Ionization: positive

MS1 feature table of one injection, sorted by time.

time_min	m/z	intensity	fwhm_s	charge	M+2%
14.51	100.017	1.6e1	7	-	-
14.52	290.599	8.1e1	15	2	-
14.52	578.153	5.5e1	16	-	-
14.53	989.430	4.2e1	5	-	-
14.53	733.397	3.0e1	4	-	-
14.53	269.091	2.5e1	4	-	-
14.53	561.380	2.1e1	3	-	-
14.53	514.276	1.8e1	3	-	-
14.53	1504.596	1.8e1	4	-	-
14.53	639.360	1.7e1	5	-	-
14.54	731.372	4.4e1	7	-	-
14.54	758.449	4.2e1	3	-	-
14.55	538.165	3.5e1	6	3	-
14.55	512.694	2.3e1	4	-	-
14.55	520.456	1.8e1	5	-	-
14.55	524.481	1.7e1	8	-	-
14.55	186.973	2.7e1	5	-	-
14.55	1121.278	2.2e1	3	-	-
14.55	1025.388	2.2e1	3	-	-
14.55	528.288	2.0e1	5	-	-
14.56	540.646	2.1e1	2	-	-
14.56	304.959	1.7e1	3	-	-
14.56	568.100	1.6e1	4	-	-
14.57	507.231	6.3e1	10	-	-
14.57	184.983	6.2e1	6	-	-
14.57	502.697	2.7e1	3	-	-
14.57	606.559	1.7e1	7	-	-
14.58	687.063	3.1e1	3	-	-
14.58	732.390	2.3e1	6	-	-
14.58	513.194	1.9e1	4	-	-
14.58	604.534	1.6e1	2	-	-
14.58	514.282	1.6e1	2	-	-
14.59	140.999	2.8e1	5	-	-
14.59	269.089	2.5e1	3	-	-
14.59	1009.409	1.7e1	3	-	-
14.60	182.959	2.9e1	7	-	-
14.60	466.428	1.7e1	6	-	-
14.60	270.593	4.7e1	7	-	-
14.60	988.424	4.5e1	5	-	-
14.60	450.239	2.5e1	7	-	-
14.61	271.585	2.5e1	8	-	-
14.61	580.170	2.1e1	7	-	-
14.62	1023.349	4.4e1	4	-	-
14.62	314.260	3.0e1	5	-	-
14.62	145.956	2.5e1	14	-	-
14.63	100.015	1.9e1	7	-	-
14.63	518.433	1.8e1	4	-	-
14.63	548.472	1.6e1	5	-	-
14.65	367.610	4.1e1	4	-	-
14.65	538.153	2.2e1	5	-	-
14.65	450.232	1.7e1	10	-	-
14.65	608.555	1.6e1	6	-	-
14.65	632.361	1.5e1	4	-	-
14.66	737.313	8.3e1	3	1	-
14.66	682.316	7.7e1	5	-	-
14.66	724.318	4.6e1	3	-	-
14.66	668.292	4.1e1	4	-	-
14.66	588.199	4.0e1	4	-	-
14.66	388.120	2.7e1	3	-	-
14.66	223.984	2.3e1	6	-	-
14.66	520.462	2.1e1	3	-	-
14.66	482.443	1.8e1	7	-	-
14.67	660.253	7.0e1	4	-	-
14.67	186.979	3.5e1	5	-	-
14.67	417.215	1.7e1	6	-	-
14.68	599.373	8.1e1	5	-	-
14.68	497.280	2.8e1	6	-	-
14.68	547.353	2.7e1	3	-	-
14.68	649.361	2.1e1	6	-	-
14.68	734.399	1.8e1	7	-	-
14.68	624.776	1.5e1	6	-	-
14.69	726.427	8.3e1	7	1	-
14.69	600.373	6.1e1	7	-	-
14.69	641.077	2.9e1	6	-	-
14.69	354.318	2.5e1	5	-	-
14.69	564.519	1.9e1	8	-	-
14.69	754.424	1.5e1	6	-	-
14.70	1021.356	2.2e1	6	-	-
14.70	634.374	2.1e1	5	-	-
14.70	990.462	1.7e1	4	-	-
14.71	616.369	8.2e1	12	-	-
14.71	182.963	3.9e1	3	-	-
14.71	508.461	2.6e1	7	-	-
14.71	538.159	1.8e1	4	-	-
14.71	615.355	7.1e1	5	-	-
14.71	599.365	6.5e1	7	-	-
14.71	639.358	4.7e1	3	-	-
14.71	480.426	2.3e1	4	-	-
14.71	590.514	2.0e1	5	-	-
14.71	580.542	1.9e1	9	-	-
14.72	510.474	2.5e1	3	-	-
14.72	538.507	2.4e1	2	-	-
14.72	144.985	2.1e1	3	-	-
14.73	141.982	5.5e1	16	-	-
14.73	537.158	3.1e1	6	-	-
14.73	564.507	2.2e1	10	-	-
14.73	100.016	2.0e1	7	-	-
14.73	580.555	1.8e1	5	-	-
14.73	492.420	1.7e1	3	-	-
14.74	639.079	2.4e1	3	-	-
14.74	520.453	2.2e1	3	-	-
14.74	518.448	1.5e1	6	-	-
14.75	485.254	3.6e1	12	-	-
14.75	559.362	2.3e1	4	-	-
14.75	618.542	1.8e1	8	-	-
14.76	115.969	2.1e1	12	-	-
14.76	535.470	1.5e1	6	-	-
14.77	606.553	2.3e1	3	-	-
14.77	588.497	1.7e1	4	-	-
14.77	578.529	3.2e1	4	-	-
14.78	354.319	3.9e1	4	-	-
14.78	284.896	2.4e1	5	-	-
14.79	383.164	2.2e1	4	-	-
14.80	851.469	4.8e1	3	-	-
14.80	582.565	2.0e1	5	-	-
14.80	576.507	1.9e1	6	-	-
14.80	695.299	1.7e1	3	-	-
14.80	703.377	1.5e1	4	-	-
14.81	455.198	3.7e1	4	-	-
14.81	526.497	2.6e1	6	-	-
14.82	141.986	5.4e1	5	-	-
14.82	691.403	2.7e1	4	-	-
14.82	639.091	2.6e1	6	1	-
14.82	639.357	2.1e1	3	-	-
14.82	454.205	6.8e1	4	-	-
14.82	243.877	5.4e1	21	-	-
14.82	536.483	2.8e1	5	-	-
14.82	496.456	2.4e1	11	-	-
14.83	302.968	5.2e1	28	-	-
14.83	580.158	1.7e1	6	-	-
14.84	591.521	1.8e1	5	-	-
14.85	580.548	2.9e1	4	-	-
14.86	534.466	3.2e1	9	-	-
14.86	564.504	3.1e1	5	-	-
14.86	608.562	2.6e1	4	-	-
14.86	100.016	2.3e1	4	-	-
14.86	492.420	1.9e1	9	-	-
14.86	605.545	1.7e1	6	-	-
14.87	617.371	4.4e1	6	-	-
14.87	633.373	2.7e1	3	-	-
14.87	468.434	2.0e1	8	-	-
14.88	140.998	5.0e1	14	-	-
14.88	542.162	3.0e1	3	-	-
14.88	145.953	2.7e1	9	-	-
14.88	526.489	2.0e1	7	-	-
14.88	518.444	1.9e1	7	-	-
14.88	649.374	1.6e1	6	-	-
14.88	662.617	2.0e1	8	-	-
14.88	601.364	1.8e1	5	-	-
14.88	571.424	1.5e1	3	-	-
14.89	600.377	5.7e1	4	-	-
14.89	506.438	2.7e1	6	-	-
14.89	641.097	2.4e1	4	-	-
14.89	494.435	2.2e1	7	-	-
14.90	608.570	2.1e1	4	-	-
14.90	478.411	1.7e1	6	-	-
14.91	552.516	3.0e1	7	-	-
14.91	622.587	2.5e1	3	-	-
14.91	453.761	1.9e1	5	-	-
14.91	610.594	1.9e1	6	-	-
14.92	186.977	5.2e1	22	-	-
14.92	245.878	3.8e1	6	-	-
14.92	304.965	2.1e1	7	-	-
14.92	470.436	1.6e1	3	-	-
14.92	660.595	1.6e1	7	-	-
14.92	537.483	1.5e1	4	-	-
14.93	550.500	3.7e1	18	-	-
14.93	899.469	2.2e1	4	-	-
14.93	512.488	1.7e1	8	-	-
14.93	588.502	1.5e1	10	-	-
14.93	302.964	3.9e1	9	-	-
14.93	486.260	1.7e1	5	-	-
14.93	623.582	1.6e1	5	-	-
14.94	245.873	3.2e1	7	-	-
14.94	604.534	3.1e1	12	-	-
14.94	580.532	3.0e1	4	-	-
14.94	644.571	2.2e1	6	-	-
14.94	542.519	1.8e1	4	-	-
14.94	286.893	1.6e1	5	-	-
14.94	521.462	1.6e1	7	-	-
14.94	609.560	1.5e1	4	-	-
14.95	223.987	3.8e1	14	-	-
14.95	618.536	3.2e1	9	-	-
14.95	546.472	2.1e1	7	-	-
14.95	117.965	1.6e1	11	-	-
14.96	270.081	2.8e1	5	-	-
14.96	595.548	1.9e1	8	-	-
14.96	647.570	1.6e1	6	-	-
14.96	688.614	1.4e1	3	-	-
14.97	377.302	5.6e1	6	-	-
14.97	508.243	5.0e1	11	-	-
14.97	600.368	4.3e1	6	-	-
14.97	554.527	3.1e1	3	-	-
14.97	590.530	2.8e1	4	-	-
14.97	649.363	2.4e1	4	-	-
14.97	571.438	1.5e1	4	-	-
14.98	449.239	3.1e1	3	-	-
14.98	633.379	2.6e1	5	-	-
14.98	525.488	1.6e1	4	-	-
14.98	243.879	8.2e1	19	-	-
14.98	615.362	5.7e1	12	-	-
14.98	655.337	3.4e1	3	-	-
14.98	482.440	2.9e1	8	-	-
14.98	437.070	2.0e1	5	-	-
14.99	263.229	8.6e1	4	-	-
14.99	616.367	8.2e1	13	-	-
14.99	282.265	7.2e1	4	-	-
14.99	648.594	2.5e1	8	-	-
14.99	602.523	2.3e1	8	-	-
14.99	927.164	2.1e1	3	-	-
14.99	399.373	2.1e1	4	-	-
14.99	269.061	2.1e1	5	-	-
14.99	113.970	2.1e1	7	-	-
14.99	572.467	1.6e1	3	-	-
15.00	336.312	8.5e1	7	-	-
15.00	599.375	8.4e1	9	-	-
15.00	536.484	4.2e1	4	-	-
15.00	640.348	3.6e1	5	-	-
15.00	395.347	2.4e1	7	-	-
15.01	543.164	3.9e1	14	-	-
15.01	579.531	2.7e1	4	-	-
15.01	586.492	1.8e1	3	-	-
15.02	385.178	3.3e1	3	-	-
15.02	731.454	2.8e1	3	-	-
15.02	655.353	2.8e1	4	-	-
15.02	563.488	2.0e1	7	-	-
15.03	508.442	4.0e1	4	-	-
15.03	548.485	3.7e1	8	-	-
15.03	467.243	3.6e1	3	-	-
15.03	499.289	3.6e1	3	-	-
15.04	554.525	3.6e1	7	-	-
15.04	714.436	3.5e1	4	-	-
15.04	598.421	3.2e1	4	-	-
15.04	529.224	2.6e1	5	-	-
15.04	286.899	2.1e1	7	-	-
15.04	158.977	1.7e1	5	-	-
15.04	223.982	4.1e1	4	-	-
15.04	560.491	2.4e1	3	-	-
15.04	575.499	2.2e1	4	-	-
15.04	138.975	2.1e1	4	-	-
15.04	433.208	1.4e1	2	-	-
15.05	566.522	4.5e1	10	-	-
15.05	550.492	4.4e1	8	-	-
15.05	465.238	4.1e1	11	-	-
15.05	620.567	4.1e1	8	-	-
15.05	524.486	3.3e1	4	1	-
15.05	767.375	3.3e1	6	-	-
15.05	110.022	3.2e1	8	-	-
15.05	537.485	2.5e1	6	-	-
15.05	385.686	2.0e1	3	-	-
15.06	520.451	3.7e1	9	-	-
15.06	592.537	3.7e1	8	-	-
15.06	284.897	3.5e1	7	-	-
15.06	141.958	3.5e1	4	-	-
15.06	578.523	3.4e1	7	-	-
15.06	621.227	3.4e1	2	-	-
15.06	632.560	2.8e1	9	-	-
15.06	603.368	2.8e1	4	-	-
15.06	568.541	2.8e1	5	-	-
15.06	241.886	2.3e1	5	-	-
15.06	101.973	1.4e1	9	-	-
15.07	737.414	6.8e1	8	-	-
15.07	564.518	3.7e1	10	-	-
15.07	546.477	2.7e1	5	-	-
15.07	101.013	2.7e1	7	-	-
15.07	509.455	2.1e1	4	-	-
15.07	125.976	2.0e1	10	-	-
15.07	256.904	1.9e1	4	-	-
15.07	581.540	1.9e1	4	-	-
15.08	730.462	6.8e1	5	-	-
15.08	551.397	6.1e1	6	-	-
15.08	101.078	4.6e1	10	-	-
15.08	615.368	4.3e1	5	-	-
15.08	606.545	3.8e1	4	-	-
15.08	608.569	3.6e1	5	-	-
15.08	667.339	2.2e1	4	-	-
15.09	730.451	6.0e1	7	-	-
15.09	622.584	3.2e1	8	-	-
15.09	610.575	3.0e1	5	-	-
15.09	540.508	2.8e1	10	-	-
15.09	115.970	6.4e1	42	-	-
15.09	113.967	2.5e1	7	-	-
15.09	244.879	1.9e1	11	-	-
15.09	567.526	1.8e1	7	-	-
15.10	975.477	7.4e1	11	1	22
15.10	624.592	3.2e1	7	-	-
15.10	526.500	3.1e1	3	-	-
15.10	498.463	2.5e1	7	-	-
15.10	449.240	2.4e1	6	-	-
15.10	542.171	2.3e1	6	-	-
15.11	510.468	4.3e1	7	-	-
15.11	142.991	4.2e1	27	-	-
15.11	559.343	3.9e1	6	-	-
15.11	615.360	3.1e1	4	-	-
15.11	146.982	2.2e1	6	-	-
15.11	313.891	1.8e1	5	-	-
15.11	529.217	1.7e1	4	-	-
15.11	628.552	1.7e1	3	-	-
15.12	515.328	4.0e1	5	-	-
15.12	594.545	3.9e1	7	-	-
15.12	241.881	2.4e1	4	-	-
15.12	549.488	2.3e1	4	-	-
15.12	270.268	1.6e1	3	-	-
15.13	467.239	2.9e1	4	-	-
15.13	609.575	2.0e1	4	-	-
15.13	603.534	1.9e1	5	-	-
15.14	508.449	4.6e1	8	-	-
15.14	568.542	3.1e1	5	-	-
15.14	579.538	2.7e1	4	-	-
15.14	484.455	2.6e1	6	-	-
15.14	521.455	2.3e1	8	-	-
15.14	113.519	1.4e1	3	-	-
15.15	245.876	3.7e1	5	-	-
15.15	102.513	1.7e1	8	-	-
15.15	538.494	4.5e1	10	-	-
15.15	576.514	4.2e1	5	-	-
15.15	590.532	3.6e1	9	-	-
15.15	600.365	2.7e1	4	-	-
15.15	664.623	2.4e1	9	-	-
15.15	674.604	2.2e1	8	-	-
15.15	623.587	2.0e1	3	-	-
15.15	690.620	2.0e1	3	-	-
15.15	656.572	2.0e1	9	-	-
15.15	103.963	1.7e1	7	-	-
15.16	524.475	4.2e1	7	-	-
15.16	596.569	3.5e1	7	-	-
15.16	831.454	2.8e1	2	-	-
15.16	577.503	2.6e1	6	-	-
15.16	509.452	2.3e1	7	-	-
15.16	600.504	2.2e1	5	-	-
15.16	760.496	2.0e1	4	-	-
15.16	572.482	2.0e1	6	-	-
15.16	302.965	2.0e1	5	-	-
15.16	154.970	1.6e1	5	-	-
15.17	594.558	4.1e1	4	-	-
15.17	678.424	3.0e1	6	-	-
15.17	506.441	2.6e1	4	-	-
15.17	650.618	2.4e1	3	-	-
15.17	649.591	1.7e1	4	-	-
15.18	510.463	4.8e1	5	-	-
15.18	606.548	3.8e1	3	-	-
15.18	871.419	3.8e1	2	-	-
15.18	526.494	3.3e1	4	-	-
15.18	114.018	3.0e1	26	-	-
15.18	546.452	2.8e1	5	-	-
15.18	619.555	2.3e1	4	-	-
15.18	579.520	2.2e1	5	-	-
15.18	570.542	2.1e1	5	-	-
15.18	721.458	1.9e1	4	-	-
15.18	774.403	1.5e1	5	-	-
15.19	515.318	6.1e1	7	-	-
15.19	522.466	4.9e1	19	1	-
15.19	101.512	4.5e1	21	-	-
15.19	566.531	3.6e1	4	-	-
15.19	512.476	3.6e1	5	-	-
15.19	560.480	3.3e1	4	-	-
15.19	662.605	2.8e1	7	-	-
15.19	591.529	2.3e1	5	-	-
15.19	575.487	2.2e1	6	-	-
15.19	636.361	2.1e1	3	-	-
15.19	497.451	2.0e1	5	-	-
15.19	661.594	1.7e1	4	-	-
15.19	872.411	1.7e1	3	-	-
15.19	635.584	1.7e1	3	-	-
15.20	144.987	5.0e1	3	-	-
15.20	615.355	3.7e1	5	-	-
15.20	453.758	3.2e1	15	-	-
15.20	563.498	2.9e1	5	-	-
15.20	829.447	8.3e1	5	-	-
15.20	186.979	6.7e1	24	-	-
15.20	599.372	3.7e1	11	-	-
15.20	638.593	2.4e1	4	-	-
15.20	244.882	1.8e1	6	-	-
15.20	618.377	1.7e1	5	-	-
15.21	538.505	4.8e1	3	-	-
15.21	552.506	4.5e1	4	-	-
15.21	541.175	3.9e1	4	-	-
15.21	508.241	3.2e1	12	-	-
15.21	674.609	2.8e1	3	-	-
15.21	313.893	1.8e1	3	-	-
15.22	145.957	5.3e1	28	-	-
15.22	165.991	4.5e1	16	-	-
15.22	138.982	3.4e1	10	-	-
15.22	146.981	3.1e1	5	-	-
15.22	664.608	2.7e1	3	-	-
15.22	100.962	2.4e1	22	-	-
15.23	824.483	4.3e1	4	-	-
15.23	110.023	3.8e1	28	-	-
15.23	520.451	3.5e1	10	-	-
15.23	338.317	1.6e1	3	-	-
15.24	223.987	5.1e1	10	-	-
15.24	634.591	3.6e1	6	-	-
15.24	546.470	2.8e1	3	-	-
15.24	765.417	2.7e1	4	-	-
15.24	510.363	2.1e1	5	-	-
15.24	447.232	2.1e1	2	-	-
15.24	542.172	1.7e1	3	-	-
15.25	549.484	2.4e1	9	-	-
15.25	623.573	2.4e1	4	-	-
15.25	645.559	1.7e1	3	-	-
